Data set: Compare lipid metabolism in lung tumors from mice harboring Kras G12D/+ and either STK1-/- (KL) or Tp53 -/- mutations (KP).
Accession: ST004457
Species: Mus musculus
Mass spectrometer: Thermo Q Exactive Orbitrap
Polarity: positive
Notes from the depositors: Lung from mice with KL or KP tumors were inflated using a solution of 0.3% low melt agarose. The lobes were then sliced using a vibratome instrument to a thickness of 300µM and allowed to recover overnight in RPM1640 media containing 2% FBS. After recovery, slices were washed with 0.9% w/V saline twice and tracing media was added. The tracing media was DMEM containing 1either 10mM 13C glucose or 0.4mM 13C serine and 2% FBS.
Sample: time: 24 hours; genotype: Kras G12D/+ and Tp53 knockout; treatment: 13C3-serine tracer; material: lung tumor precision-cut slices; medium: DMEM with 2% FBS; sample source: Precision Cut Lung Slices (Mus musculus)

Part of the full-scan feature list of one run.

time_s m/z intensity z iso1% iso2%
902 807.757 4.1e6 - - -
902 926.780 3.6e6 1 64 -
902 865.713 2.4e6 - - -
902 811.771 2.1e6 - - -
902 800.672 1.8e6 1 53 -
902 879.745 1.3e6 - - -
902 624.506 8.8e5 - - -
902 938.791 2.0e6 1 74 -
902 1775.507 8.7e5 - - -
903 1780.461 6.8e5 1 109 -
903 707.601 1.3e6 - - -
903 1777.514 7.6e5 1 52 -
903 1450.311 5.6e5 - - -
903 664.660 5.2e5 - - -
903 520.508 5.0e5 - - -
904 1552.366 3.8e6 - - -
904 1477.347 1.5e6 1 100 63
904 688.600 1.0e6 1 63 -
904 709.692 1.8e6 - - -
904 770.650 1.2e6 - - -
904 1535.412 6.1e5 - - -
904 1004.846 5.1e5 - - -
905 1322.263 3.8e6 1 99 67
905 614.623 3.3e6 1 53 30
905 1300.282 5.1e6 1 112 79
905 1529.381 3.4e6 1 99 84
905 1551.363 3.1e6 - - -
905 1553.369 2.2e6 1 53 -
906 1455.366 8.1e5 1 129 61
906 771.653 5.8e5 - - -
906 674.632 2.0e6 1 38 -
906 623.503 1.8e6 - - -
906 1304.295 9.6e5 - - -
906 710.696 8.8e5 - - -
907 1491.006 1.1e6 1 81 -
907 757.701 9.2e5 1 43 -
907 1534.408 7.1e5 - - -
907 1536.418 5.2e5 - - -
907 608.633 2.1e6 1 43 -
907 558.536 7.3e5 - - -
907 1326.299 5.1e5 - - -
908 909.769 1.3e6 - - -
908 1556.398 7.4e5 1 69 -
909 786.600 1.8e6 - - -
909 707.541 1.7e6 - - -
909 703.575 1.4e6 - - -
909 783.572 1.1e6 - - -
909 811.668 1.0e6 1 49 -
909 768.553 6.3e5 - - -
909 832.702 6.0e5 - - -
909 788.615 6.0e5 - - -
909 807.572 5.5e5 - - -
910 557.533 3.0e6 - - -
910 698.641 2.0e6 1 66 17
910 873.753 8.0e5 - - -
910 1474.977 6.8e5 1 56 -
910 1327.302 5.8e5 - - -
910 600.506 4.1e6 - - -
910 1352.371 3.3e6 1 76 47
910 1350.372 2.3e6 - - -
910 910.785 2.1e6 - - -
910 907.822 1.5e6 - - -
911 1471.961 2.7e6 - - -
911 754.728 1.9e6 1 59 -
911 718.634 8.7e5 1 71 -
911 864.726 6.6e5 - - -
912 583.566 3.2e6 1 36 -
912 1351.372 2.7e6 - - -
912 842.744 2.2e6 - - -
912 910.835 2.1e6 - - -
912 915.850 1.3e6 1 75 71
912 844.750 1.3e6 - - -
912 566.559 1.0e6 - - -
912 601.509 1.0e6 - - -
912 1356.368 5.5e5 - - -
912 1472.964 2.7e6 1 48 -
912 907.763 8.1e5 - - -
912 1041.773 8.0e5 - - -
913 906.820 3.4e6 - - -
913 908.827 1.9e6 - - -
913 598.577 5.5e5 - - -
913 919.864 5.5e5 - - -
914 634.650 3.4e6 1 50 -
914 912.841 2.0e6 1 86 91
914 843.686 1.4e6 1 66 -
914 880.775 8.6e5 1 70 -
914 846.754 6.2e5 - - -
914 852.645 6.1e5 - - -
914 942.822 5.3e5 - - -
914 918.861 5.1e5 - - -
914 1040.770 9.7e5 - - -
914 921.730 9.4e5 - - -
914 920.310 9.4e5 1 90 67
914 659.597 7.7e5 - - -
915 908.766 2.0e6 - - -
915 694.597 1.6e6 1 45 -
915 909.830 1.5e6 - - -
915 866.782 8.9e5 - - -
915 509.492 7.4e5 - - -
915 873.693 6.9e5 - - -
915 911.838 1.7e6 - - -
916 905.756 3.6e6 1 59 -
916 847.739 2.9e6 1 37 28
916 716.633 2.4e6 1 58 -
916 851.753 1.1e6 - - -
916 1002.848 9.5e5 - - -
916 855.765 8.7e5 - - -
916 1005.857 6.3e5 - - -
916 924.741 6.2e5 - - -
916 922.732 6.1e5 - - -
916 934.785 1.7e6 1 67 -
916 955.772 5.2e5 - - -
916 956.774 5.1e5 - - -
917 958.782 5.1e5 1 78 -
917 922.697 5.1e5 1 63 -
917 648.562 5.3e5 - - -
918 921.755 3.6e6 - - -
918 644.609 6.1e5 - - -
918 924.704 1.3e6 - - -
918 796.667 8.9e5 - - -
918 921.694 7.6e5 - - -
919 858.792 7.6e5 - - -
919 1416.991 7.3e5 - - -
920 808.776 2.4e6 - - -
920 647.458 1.9e6 1 43 -
920 647.558 1.2e6 - - -
920 922.760 9.6e5 - - -
920 854.744 6.1e5 - - -
920 855.747 5.7e5 - - -
920 1400.968 5.7e5 - - -
920 851.691 5.2e5 - - -
920 925.707 7.0e5 - - -
921 1417.994 6.9e5 1 52 -
921 867.727 2.6e6 - - -
921 1399.964 6.6e5 - - -
921 874.691 5.2e5 1 73 -
922 535.508 5.6e5 - - -
922 954.783 5.0e5 - - -
922 781.459 3.6e6 1 39 8
922 605.548 2.3e6 - - -
922 894.693 5.1e5 - - -
923 950.720 1.1e6 - - -
923 947.709 6.1e5 1 72 41
923 966.754 3.9e6 - - -
923 656.582 3.8e6 1 41 -
923 947.769 3.3e6 - - -
923 833.778 2.7e6 - - -
924 810.754 1.9e6 1 55 19
924 904.743 1.5e6 - - -
924 606.553 9.1e5 - - -
924 981.849 6.5e5 - - -
924 951.723 7.2e5 1 45 -
925 784.734 5.6e5 - - -
926 978.839 1.1e6 - - -
926 847.678 8.6e5 - - -
926 684.665 6.0e5 1 55 -
926 952.775 2.1e6 1 66 -
926 968.761 1.2e6 - - -
926 702.675 1.1e6 1 43 -
926 948.773 7.6e5 - - -
926 790.694 6.7e5 - - -
927 832.775 4.1e6 - - -
927 699.678 1.8e6 1 62 15
927 809.779 1.4e6 - - -
927 980.845 1.1e6 - - -
927 668.618 9.5e5 1 41 -
927 834.780 8.6e5 - - -
927 676.625 6.1e5 - - -
928 858.718 9.4e5 1 62 -
928 720.613 6.9e5 - - -
928 675.645 1.6e6 - - -
929 967.757 3.0e6 - - -
929 674.642 2.2e6 - - -
929 1493.022 1.1e6 1 88 -
929 860.805 9.9e5 - - -
929 625.519 8.2e5 1 41 -
929 1475.995 7.9e5 1 101 -
929 1026.848 5.6e5 - - -
929 901.883 5.4e5 - - -
929 633.581 5.1e5 - - -
929 696.686 2.3e6 1 60 14
929 676.648 1.7e6 1 45 -
929 636.656 1.6e6 1 36 -
929 752.634 5.3e5 - - -
930 1444.009 2.3e6 - - -
930 946.727 1.4e6 1 53 27
930 828.759 7.6e5 - - -
931 910.821 5.9e5 - - -
931 895.863 1.1e6 - - -
931 865.764 1.1e6 - - -
931 540.534 6.1e5 - - -
932 829.761 2.5e6 1 57 83
932 1425.980 1.9e6 1 92 47
932 824.681 1.6e6 - - -
932 1447.961 1.4e6 - - -
932 573.487 1.3e6 1 46 -
932 850.688 8.3e5 - - -
932 897.871 5.9e5 - - -
932 884.767 3.5e6 - - -
932 908.806 9.5e5 - - -
